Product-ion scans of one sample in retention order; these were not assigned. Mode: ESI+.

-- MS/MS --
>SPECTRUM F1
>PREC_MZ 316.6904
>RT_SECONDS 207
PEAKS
84.0859: 235
86.1013: 141
110.0745: 169
116.0749: 91
120.0845: 1000
129.1039: 491
130.0539: 450
147.0797: 155
152.1480: 78
157.1327: 125
159.0941: 88
170.0584: 84
175.1202: 68
181.1361: 92
188.0705: 247
197.1677: 86
205.1032: 63
217.1343: 250
224.1747: 186
242.1875: 108
245.1247: 99
277.1161: 75

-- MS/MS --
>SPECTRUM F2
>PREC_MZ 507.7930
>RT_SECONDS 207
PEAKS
86.1018: 715
110.0755: 273
120.0851: 715
129.1045: 529
131.1203: 616
136.0777: 1000
143.1196: 256
147.1156: 323
187.1453: 249
201.0880: 445
201.1225: 307
215.1389: 312
223.1058: 239
225.1230: 426
242.1479: 742
243.1334: 265
276.1006: 237
277.1168: 365
314.1673: 394
331.2348: 335
470.2560: 276
505.2787: 281

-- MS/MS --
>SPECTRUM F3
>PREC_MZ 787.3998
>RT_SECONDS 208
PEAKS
187.1454: 511
215.1390: 371
216.1452: 174
228.1296: 114
229.1234: 171
293.1147: 110
344.1824: 1000
358.1625: 161
360.2227: 146
366.1377: 150
443.2468: 542
444.2543: 274
473.2233: 171
496.2440: 110
514.2700: 117
544.2918: 118
554.2729: 170
572.2901: 884
573.2916: 286
784.3386: 100
785.4009: 344
787.4088: 426

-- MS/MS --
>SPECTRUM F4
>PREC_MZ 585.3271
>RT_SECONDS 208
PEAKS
110.0743: 122
129.1064: 165
201.1240: 95
202.0835: 87
203.1024: 122
213.0484: 124
215.1395: 87
229.1181: 107
229.1547: 175
230.0775: 1000
230.1536: 162
231.0806: 101
242.1500: 176
298.1399: 112
300.1894: 328
326.1645: 86
343.1608: 337
357.1731: 149
358.1536: 98
428.2899: 96
529.3309: 108
585.3295: 90

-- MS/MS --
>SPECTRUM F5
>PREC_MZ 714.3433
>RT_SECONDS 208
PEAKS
120.0839: 268
129.1055: 491
186.1238: 466
187.1272: 53
215.1389: 63
245.1129: 61
261.1242: 279
273.1565: 269
274.1179: 73
274.1573: 62
310.1758: 244
320.1610: 63
330.1449: 186
348.1555: 131
367.1962: 133
387.1648: 166
420.2233: 80
454.2275: 185
455.2312: 57
533.2742: 53
601.2916: 90
714.3446: 1000

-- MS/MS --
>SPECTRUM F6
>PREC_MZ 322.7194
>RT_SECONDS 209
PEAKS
84.0863: 122
86.1015: 286
87.1058: 73
110.0751: 68
120.0846: 64
129.1046: 232
130.0890: 273
136.0793: 124
142.1281: 121
143.1200: 1000
147.1162: 415
152.1087: 90
159.0920: 70
169.1362: 95
171.1154: 76
187.1448: 938
188.1492: 108
197.1283: 195
199.1801: 70
215.1390: 126
244.1625: 68
260.1930: 170

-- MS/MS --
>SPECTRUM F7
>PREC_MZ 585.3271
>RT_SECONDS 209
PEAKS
86.1010: 254
129.1055: 186
136.0777: 240
173.1315: 117
201.1272: 162
202.0824: 116
203.1046: 153
213.1232: 119
215.1386: 361
229.1540: 345
230.0778: 1000
230.1506: 342
242.1451: 172
245.1134: 180
283.1394: 118
298.1366: 118
300.1883: 158
315.1678: 140
343.1615: 237
356.1930: 211
357.1803: 222
366.2339: 219

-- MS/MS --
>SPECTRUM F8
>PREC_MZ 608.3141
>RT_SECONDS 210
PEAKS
101.0759: 525
120.0840: 324
183.1500: 175
211.1452: 165
231.1126: 786
244.1648: 699
249.1226: 1000
250.1246: 183
259.1076: 758
276.1340: 395
277.1163: 383
355.1961: 192
373.2072: 234
387.1644: 917
388.1665: 234
405.1776: 418
406.2285: 331
439.2526: 159
461.2551: 181
502.2505: 524
568.2953: 341
601.3191: 409

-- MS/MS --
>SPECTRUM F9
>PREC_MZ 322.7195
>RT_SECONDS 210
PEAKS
84.0846: 140
86.1010: 333
110.0736: 128
120.0835: 68
129.1068: 335
130.0887: 502
142.1253: 158
143.1198: 1000
144.1236: 120
147.1150: 549
152.1104: 98
169.1355: 55
175.1207: 67
187.1455: 919
188.1481: 79
197.1283: 257
198.1310: 70
204.1339: 60
215.1368: 225
245.1674: 65
260.1960: 267
261.2019: 62

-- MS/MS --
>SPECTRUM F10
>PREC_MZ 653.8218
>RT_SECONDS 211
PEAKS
120.0844: 264
129.1040: 201
143.1209: 1000
171.1146: 538
172.1182: 211
173.1296: 177
175.1203: 204
186.1226: 192
201.1214: 336
214.1190: 344
217.1202: 210
221.0952: 177
228.1353: 185
229.1557: 200
243.1362: 181
285.1542: 972
286.1612: 210
356.2242: 648
357.1734: 175
384.2281: 396
562.2494: 346
653.8184: 252

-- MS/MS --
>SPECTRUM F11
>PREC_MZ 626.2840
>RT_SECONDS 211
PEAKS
86.1012: 123
101.0740: 102
120.0835: 130
136.0803: 226
173.1303: 103
175.1202: 100
185.1674: 115
199.1441: 98
200.1389: 98
201.1239: 144
213.1587: 106
215.1373: 209
219.0794: 118
247.0753: 1000
249.1602: 107
281.1492: 107
286.1414: 131
293.1138: 121
346.1419: 447
347.1428: 100
623.0250: 240
624.0316: 105

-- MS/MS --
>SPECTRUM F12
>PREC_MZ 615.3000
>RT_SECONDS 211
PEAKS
127.0902: 527
147.1157: 244
155.0850: 593
161.0938: 618
169.1352: 749
189.0867: 424
201.1240: 329
212.1064: 475
215.1395: 368
217.1378: 1000
228.1011: 440
229.1169: 313
229.1537: 254
245.1322: 505
248.1611: 421
385.2031: 234
387.2266: 280
492.2892: 374
492.7894: 309
520.7987: 405
613.2890: 281
613.3416: 257

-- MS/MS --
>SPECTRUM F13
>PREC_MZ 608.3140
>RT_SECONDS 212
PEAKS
101.0760: 361
120.0850: 174
211.1468: 133
231.1129: 585
244.1645: 542
249.1227: 831
259.1073: 654
276.1337: 386
277.1206: 325
322.1878: 139
359.1688: 145
373.2074: 166
387.1643: 1000
388.1653: 185
405.1743: 612
406.2310: 270
502.2483: 516
503.2511: 144
568.3048: 212
601.3159: 221
606.2937: 222
608.3178: 208

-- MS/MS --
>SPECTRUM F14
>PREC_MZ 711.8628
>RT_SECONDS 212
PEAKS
86.1017: 25
147.1158: 26
183.1530: 39
185.1646: 149
213.1600: 100
214.1649: 25
215.1393: 31
228.1340: 21
229.1549: 1000
230.1571: 153
231.1161: 63
243.1309: 25
328.1841: 68
371.2220: 32
452.2132: 23
486.2517: 39
580.3302: 27
598.3516: 81
599.3452: 29
709.3557: 36
710.3306: 38
711.8632: 55

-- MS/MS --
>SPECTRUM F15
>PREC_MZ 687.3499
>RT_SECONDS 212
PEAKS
86.0979: 110
110.0730: 129
120.0841: 268
121.0877: 123
129.1049: 191
147.1144: 105
155.0819: 109
185.0928: 203
199.1108: 100
201.1221: 486
213.0874: 150
215.1401: 242
217.0942: 167
229.1151: 280
229.1542: 1000
230.1568: 116
243.1326: 105
279.1313: 126
326.1783: 108
330.2030: 166
358.1676: 164
395.2726: 103

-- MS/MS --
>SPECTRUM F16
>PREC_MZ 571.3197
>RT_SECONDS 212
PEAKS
86.1022: 290
120.0830: 355
129.1046: 314
130.0695: 294
136.0785: 405
171.1528: 802
199.1453: 615
203.1044: 276
207.1138: 435
215.1401: 1000
217.1181: 313
228.1356: 374
229.1170: 302
229.1566: 554
235.1105: 508
243.1309: 428
253.0919: 338
256.1435: 512
284.1397: 541
286.1397: 374
314.1704: 421
460.2156: 377

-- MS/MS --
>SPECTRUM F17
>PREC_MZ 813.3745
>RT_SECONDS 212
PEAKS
136.0771: 175
147.0791: 1000
171.1165: 152
173.1272: 133
229.1542: 178
293.1153: 139
294.1447: 621
295.1479: 157
300.1537: 497
301.1519: 133
318.1735: 135
350.1335: 178
351.1617: 202
368.1613: 178
407.1548: 183
463.2223: 147
514.2269: 334
520.2369: 203
639.3149: 239
667.3099: 340
668.3152: 200
813.3792: 736

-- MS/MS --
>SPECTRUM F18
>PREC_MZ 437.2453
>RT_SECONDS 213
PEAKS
86.1025: 214
120.0837: 358
136.0786: 145
143.1201: 408
147.0454: 457
169.1368: 128
171.1133: 201
175.1199: 218
183.1529: 145
197.1307: 142
201.1209: 156
204.1026: 724
211.1477: 137
221.1279: 150
229.1550: 298
231.1118: 124
248.1384: 124
275.1776: 299
292.2030: 1000
293.2070: 171
323.0883: 122
428.2621: 444

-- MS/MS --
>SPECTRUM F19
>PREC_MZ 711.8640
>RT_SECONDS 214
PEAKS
185.1636: 59
201.1265: 49
213.1605: 154
215.1377: 65
217.1184: 227
229.1551: 1000
230.1621: 92
279.0946: 47
350.1323: 346
364.1885: 63
425.2332: 50
469.2108: 52
485.2334: 51
497.1969: 65
526.3248: 60
580.3467: 52
598.3484: 91
708.3134: 65
709.2864: 52
709.3929: 60
710.3453: 65
711.8687: 84

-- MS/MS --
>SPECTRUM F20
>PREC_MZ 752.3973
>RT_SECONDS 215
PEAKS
86.1022: 163
215.1425: 155
219.1354: 645
230.1113: 417
243.1368: 161
348.1746: 334
349.1769: 155
429.1646: 244
446.1906: 270
528.2261: 209
545.2550: 345
643.3337: 211
644.3212: 290
699.8682: 199
700.3868: 161
743.3972: 144
743.9011: 161
749.3480: 147
749.3934: 171
750.3387: 189
750.3853: 161
752.3964: 1000

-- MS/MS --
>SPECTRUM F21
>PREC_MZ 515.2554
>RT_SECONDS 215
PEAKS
86.1017: 120
104.0567: 229
120.0844: 302
129.1057: 93
143.1199: 181
171.1140: 105
172.0727: 123
199.1828: 218
206.1006: 243
215.1389: 216
227.1755: 221
228.1382: 143
243.1425: 114
248.1589: 144
251.1214: 1000
252.1260: 194
253.1212: 85
271.1377: 307
279.1151: 320
442.2755: 240
446.2590: 428
447.2649: 104

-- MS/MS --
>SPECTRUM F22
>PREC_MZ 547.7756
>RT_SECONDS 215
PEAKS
86.1013: 604
110.0752: 221
120.0828: 259
155.0847: 251
185.0946: 223
195.0895: 345
199.1822: 505
201.1236: 401
215.1387: 477
219.1342: 1000
226.1197: 385
227.1750: 244
230.0765: 183
243.1331: 188
245.1293: 193
263.1372: 189
270.1807: 337
316.1632: 321
401.2483: 221
438.7134: 210
444.2429: 256
538.2277: 248

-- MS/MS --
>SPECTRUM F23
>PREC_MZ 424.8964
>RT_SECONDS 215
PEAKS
84.0865: 307
86.1007: 307
102.0584: 222
120.0837: 397
129.1064: 792
130.0904: 253
136.0786: 455
143.0490: 240
147.1149: 608
184.0733: 294
186.1249: 333
202.0840: 227
204.1334: 1000
215.1365: 215
217.0797: 220
226.1179: 568
228.1327: 246
243.1418: 332
263.1403: 308
282.0717: 226
317.2176: 686
356.2335: 209

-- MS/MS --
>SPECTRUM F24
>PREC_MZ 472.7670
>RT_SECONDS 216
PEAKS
86.1017: 203
101.0751: 119
143.1200: 112
169.1347: 113
171.1151: 78
175.1205: 143
197.1289: 128
201.1239: 89
215.1395: 97
229.1186: 197
230.1260: 91
231.1130: 145
232.1400: 120
242.1490: 356
243.1346: 127
248.1396: 82
259.1750: 113
299.1698: 81
331.2073: 83
411.2322: 134
428.2597: 1000
429.2621: 202

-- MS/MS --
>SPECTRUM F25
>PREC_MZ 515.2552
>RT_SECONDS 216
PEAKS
86.1012: 152
104.0575: 277
120.0835: 241
129.1044: 99
136.0788: 103
143.1207: 179
171.1149: 124
199.1811: 218
201.1246: 114
206.1021: 264
215.1390: 153
219.1144: 93
227.1751: 180
228.1363: 101
248.1622: 126
251.1204: 1000
252.1230: 220
279.1140: 294
286.1434: 99
442.2752: 128
446.2608: 396
447.2611: 115

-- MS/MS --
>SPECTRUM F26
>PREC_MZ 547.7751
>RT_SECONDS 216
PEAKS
86.0997: 466
120.0839: 375
136.0772: 517
155.0853: 500
185.0939: 317
185.1663: 249
187.1084: 312
195.0908: 355
199.1816: 367
201.1166: 294
215.1392: 609
219.1343: 1000
226.1191: 606
230.0773: 248
243.1318: 282
245.1290: 414
263.1358: 334
282.1822: 275
401.2430: 306
429.2469: 378
435.1794: 336
444.2464: 416

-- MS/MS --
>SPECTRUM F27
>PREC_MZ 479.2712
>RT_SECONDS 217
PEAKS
86.1012: 459
110.0756: 651
120.0847: 1000
129.1034: 568
130.0918: 299
136.0777: 765
143.1215: 347
147.1160: 288
156.0795: 386
159.0934: 533
173.1286: 408
185.1669: 864
187.1092: 958
191.1189: 336
201.1227: 522
204.1360: 315
213.1583: 391
215.1392: 383
249.1585: 391
258.1562: 438
263.1400: 580
460.2372: 726

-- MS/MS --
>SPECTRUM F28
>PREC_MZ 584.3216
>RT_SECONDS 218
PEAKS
129.1063: 128
136.0790: 154
177.0566: 113
183.1502: 1000
184.1534: 91
201.1225: 88
211.1446: 771
212.1464: 97
215.1389: 154
226.1182: 110
229.1557: 231
308.1980: 154
357.1785: 114
357.2138: 231
358.2102: 113
424.2177: 93
470.2597: 98
479.2549: 771
479.7569: 463
480.2539: 117
481.2542: 165
584.3293: 86

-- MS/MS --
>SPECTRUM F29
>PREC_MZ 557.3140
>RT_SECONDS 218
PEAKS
86.1009: 469
120.0859: 377
136.0773: 437
155.0848: 302
157.1360: 572
162.0546: 276
173.1314: 369
185.1285: 1000
187.1082: 341
187.1439: 397
190.0509: 328
201.1232: 332
215.1371: 536
217.0828: 533
229.1535: 423
243.1349: 487
287.1708: 287
297.1554: 474
314.1694: 921
315.1684: 450
410.2324: 284
428.2486: 380

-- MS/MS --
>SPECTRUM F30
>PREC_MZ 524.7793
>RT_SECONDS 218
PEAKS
102.0588: 188
110.0748: 168
120.0842: 289
129.1058: 209
136.0789: 1000
171.1512: 920
172.1524: 153
175.1212: 242
187.0801: 163
187.1095: 202
197.1305: 184
199.1450: 919
201.1257: 302
204.1388: 177
215.1393: 302
229.1181: 180
229.1549: 323
230.1097: 174
263.1390: 224
326.1714: 168
344.1844: 269
404.2251: 210

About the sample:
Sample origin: Mus musculus
MS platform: maXis 4G
Material: ileum
Extract: methanol-water (7:3)
Treatment: PLT bile acid gavage
Title: Bile acids gavage experiment
